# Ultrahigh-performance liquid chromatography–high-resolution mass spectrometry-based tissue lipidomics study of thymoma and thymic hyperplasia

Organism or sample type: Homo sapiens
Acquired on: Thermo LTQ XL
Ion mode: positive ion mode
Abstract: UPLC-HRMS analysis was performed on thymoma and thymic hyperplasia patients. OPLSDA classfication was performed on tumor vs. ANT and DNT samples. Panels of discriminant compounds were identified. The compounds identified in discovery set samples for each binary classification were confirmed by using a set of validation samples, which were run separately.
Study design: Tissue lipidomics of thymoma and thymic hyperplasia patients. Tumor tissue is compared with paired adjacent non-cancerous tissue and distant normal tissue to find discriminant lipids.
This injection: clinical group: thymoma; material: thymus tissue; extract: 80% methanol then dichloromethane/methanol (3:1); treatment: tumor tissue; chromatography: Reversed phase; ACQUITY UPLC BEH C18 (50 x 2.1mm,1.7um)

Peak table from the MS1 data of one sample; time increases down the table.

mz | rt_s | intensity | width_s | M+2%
786.262 | 527 | 1.6e4 | 11 | -
171.911 | 527 | 1.6e4 | 13 | -
793.049 | 527 | 1.3e4 | 10 | -
200.098 | 528 | 5.0e4 | 9 | -
813.599 | 528 | 3.7e4 | 8 | -
171.800 | 528 | 1.9e4 | 15 | -
198.144 | 528 | 1.8e4 | 25 | -
198.307 | 528 | 1.5e4 | 10 | -
810.636 | 529 | 1.1e5 | 29 | -
906.607 | 529 | 5.4e4 | 6 | -
786.886 | 529 | 2.6e4 | 11 | -
786.845 | 529 | 2.4e4 | 16 | -
786.286 | 529 | 2.1e4 | 12 | -
812.664 | 529 | 1.9e4 | 7 | -
757.561 | 529 | 1.8e4 | 11 | -
786.272 | 529 | 1.7e4 | 7 | -
786.742 | 529 | 4.7e4 | 14 | -
200.093 | 529 | 4.5e4 | 3 | -
787.458 | 529 | 3.0e4 | 9 | -
736.595 | 529 | 2.1e4 | 12 | -
797.590 | 529 | 1.7e4 | 7 | -
825.557 | 529 | 1.5e4 | 17 | -
780.236 | 529 | 1.5e4 | 12 | -
761.562 | 530 | 8.6e4 | 10 | -
786.763 | 530 | 3.9e4 | 12 | -
789.546 | 530 | 3.5e4 | 18 | -
787.693 | 530 | 3.2e4 | 18 | -
787.498 | 530 | 2.4e4 | 6 | -
786.314 | 530 | 1.5e4 | 8 | -
174.160 | 530 | 1.3e4 | 15 | -
791.616 | 530 | 1.3e4 | 15 | -
787.546 | 531 | 4.6e4 | 24 | -
786.784 | 531 | 2.5e4 | 17 | -
748.529 | 531 | 2.1e4 | 14 | -
786.333 | 531 | 1.3e4 | 19 | -
760.506 | 532 | 4.4e4 | 10 | -
813.598 | 532 | 4.3e4 | 6 | -
732.592 | 532 | 2.7e4 | 7 | -
786.296 | 532 | 1.5e4 | 13 | -
810.570 | 533 | 1.1e5 | 12 | -
809.651 | 533 | 8.7e4 | 32 | -
788.581 | 533 | 3.9e4 | 10 | -
658.541 | 533 | 3.3e4 | 11 | -
786.776 | 533 | 3.3e4 | 26 | -
760.678 | 533 | 2.7e4 | 11 | -
429.457 | 533 | 2.6e4 | 4 | -
756.555 | 533 | 2.6e4 | 16 | -
762.567 | 533 | 2.1e4 | 5 | -
760.419 | 533 | 2.1e4 | 5 | -
618.417 | 533 | 1.6e4 | 4 | -
761.478 | 533 | 1.5e4 | 11 | -
833.583 | 533 | 1.3e4 | 12 | -
198.224 | 534 | 7.1e4 | 10 | -
764.558 | 534 | 5.4e4 | 11 | 20
809.587 | 534 | 5.1e4 | 41 | -
540.534 | 534 | 3.3e4 | 8 | -
200.095 | 534 | 2.9e4 | 3 | -
787.733 | 534 | 2.1e4 | 5 | -
315.521 | 534 | 1.8e4 | 13 | -
880.590 | 534 | 1.7e4 | 7 | -
241.571 | 534 | 1.7e4 | 4 | -
758.626 | 534 | 1.6e4 | 10 | -
826.621 | 534 | 1.4e4 | 18 | -
786.542 | 535 | 1.0e5 | 11 | -
786.692 | 535 | 5.6e4 | 18 | -
728.604 | 535 | 4.6e4 | 11 | -
810.539 | 535 | 3.6e4 | 21 | -
660.556 | 535 | 2.2e4 | 16 | -
847.640 | 535 | 1.7e4 | 17 | -
760.379 | 535 | 1.3e4 | 6 | -
786.512 | 536 | 4.1e4 | 13 | -
761.667 | 536 | 2.3e4 | 4 | -
810.689 | 536 | 2.2e4 | 7 | -
810.695 | 536 | 2.2e4 | 7 | -
811.535 | 536 | 1.8e4 | 21 | -
663.453 | 536 | 1.8e4 | 16 | -
627.518 | 536 | 1.7e4 | 6 | -
760.519 | 536 | 6.1e4 | 8 | -
761.544 | 536 | 2.5e4 | 11 | -
966.286 | 536 | 2.0e4 | 6 | -
848.555 | 536 | 1.5e4 | 14 | -
824.614 | 537 | 6.5e4 | 29 | -
734.508 | 537 | 2.1e4 | 6 | -
811.564 | 538 | 3.4e4 | 7 | -
734.616 | 538 | 2.1e4 | 11 | -
241.574 | 538 | 1.6e4 | 7 | -
768.517 | 539 | 9.5e4 | 12 | -
200.102 | 539 | 2.3e4 | 9 | -
577.494 | 539 | 2.1e4 | 18 | -
315.525 | 539 | 1.4e4 | 6 | -
792.897 | 539 | 1.3e4 | 15 | -
198.226 | 540 | 6.2e4 | 14 | -
768.600 | 540 | 5.2e4 | 4 | -
838.614 | 540 | 3.9e4 | 11 | -
743.576 | 540 | 1.5e4 | 8 | -
198.306 | 540 | 1.4e4 | 20 | -
768.610 | 541 | 4.0e4 | 18 | -
618.425 | 541 | 1.8e4 | 7 | -
768.643 | 542 | 2.5e4 | 8 | -
768.676 | 542 | 2.2e4 | 12 | -
